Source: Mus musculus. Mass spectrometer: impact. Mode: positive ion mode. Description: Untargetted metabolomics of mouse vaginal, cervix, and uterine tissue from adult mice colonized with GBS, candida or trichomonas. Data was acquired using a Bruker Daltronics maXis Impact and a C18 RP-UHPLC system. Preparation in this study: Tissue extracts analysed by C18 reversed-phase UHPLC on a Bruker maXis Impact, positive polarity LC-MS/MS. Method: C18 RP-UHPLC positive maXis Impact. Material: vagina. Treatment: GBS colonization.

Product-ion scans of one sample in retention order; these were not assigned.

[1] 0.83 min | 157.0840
mz,Int.
78.9982,10
97.0076,17
103.9964,6
106.9649,7
124.9753,24
125.0032,11
130.0657,6
133.9801,60
140.9590,6
142.9848,100
143.9849,5
151.9913,10
152.9529,9

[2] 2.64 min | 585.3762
mz,Int.
84.0821,2
102.0916,30
103.0962,4
123.1159,7
128.1056,2
145.0491,3
166.1604,1
184.1719,5
202.1084,45
203.1119,5
228.1225,4
284.1886,8
302.1953,10
303.2001,2
385.2700,4
386.2740,2
402.2095,4
403.2202,2
467.3451,3
485.3514,2
558.0264,2
585.3734,100

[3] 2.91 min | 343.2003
mz,Int.
84.0821,7
85.0662,3
99.0446,3
101.0211,6
102.0901,6
110.0716,4
123.1176,20
145.0501,51
146.0549,3
162.0803,5
202.1082,100
203.1114,9
228.1247,5
243.1438,3

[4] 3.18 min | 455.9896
mz,Int.
84.0477,15
84.0831,18
102.0946,20
110.0742,83
120.0847,53
129.1059,23
130.0905,13
136.0798,100
147.1163,18
162.1079,11
166.0665,17
174.0959,11
192.1070,14
207.1308,18
225.1045,13
235.1246,39
237.1301,45
257.1473,13
282.1267,12
283.1534,12
285.1417,13
400.1747,12

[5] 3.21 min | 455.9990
mz,Int.
84.0487,14
84.0850,14
101.0751,10
110.0768,100
120.0871,48
129.1086,17
130.0932,11
136.0830,81
137.0854,10
147.1203,11
166.0696,8
174.0998,11
192.1111,12
195.0976,9
207.1357,13
225.1096,8
235.1307,25
237.1354,31
238.1376,7
257.1548,16
282.1340,8
285.1490,12

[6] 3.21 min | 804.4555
mz,Int.
72.0852,11
84.0853,9
86.1006,23
110.0768,8
129.1084,53
159.1001,17
175.1277,18
185.1747,100
186.1340,9
186.1763,12
213.1715,38
244.1423,10
274.1169,7
488.3074,14
617.3578,6
688.3977,7
745.4208,23
746.4243,7
751.1602,6
751.4161,7
779.9517,6
804.4559,96

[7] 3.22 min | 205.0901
mz,Int.
84.9639,2
106.0706,3
122.9752,1
131.0676,6
156.9816,3
158.0722,2
163.0415,19
164.0493,100
165.0514,11
166.0449,3
172.9795,2
174.9930,8
184.9795,4
200.9593,2
205.0934,1

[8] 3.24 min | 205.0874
mz,Int.
106.0702,2
124.0134,2
131.0640,2
142.0224,3
149.0650,6
156.9803,2
158.0724,12
160.0345,2
163.0375,15
164.0465,100
165.0482,8
166.0411,4
171.0763,2
174.9912,10
178.0411,2
184.9764,8
193.9548,3

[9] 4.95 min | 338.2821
mz,Int.
123.1172,4
125.1092,8
142.0878,11
154.1346,8
166.1377,10
167.1386,4
226.1554,55
228.1952,4
269.9241,4
276.9103,4
290.8974,7
294.9191,8
299.9066,4
303.1491,3
308.9059,9
312.9294,14
329.8882,5
331.2188,5
338.2819,100

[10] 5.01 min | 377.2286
mz,Int.
290.8986,6
308.9073,11
329.8862,3
330.8855,4
330.9208,6
375.2118,11
377.2243,100

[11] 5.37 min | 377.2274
mz,Int.
145.1010,6
185.1339,4
244.1264,5
292.1687,10
308.9038,4
312.9052,4
329.9009,5
377.2234,100

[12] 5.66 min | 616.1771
mz,Int.
351.9616,2
393.9700,2
415.9758,2
455.9852,3
475.9951,2
477.9905,7
540.0122,9
555.1614,4
557.1615,32
558.0178,5
558.1631,11
559.1638,2
614.1796,7
616.1769,100
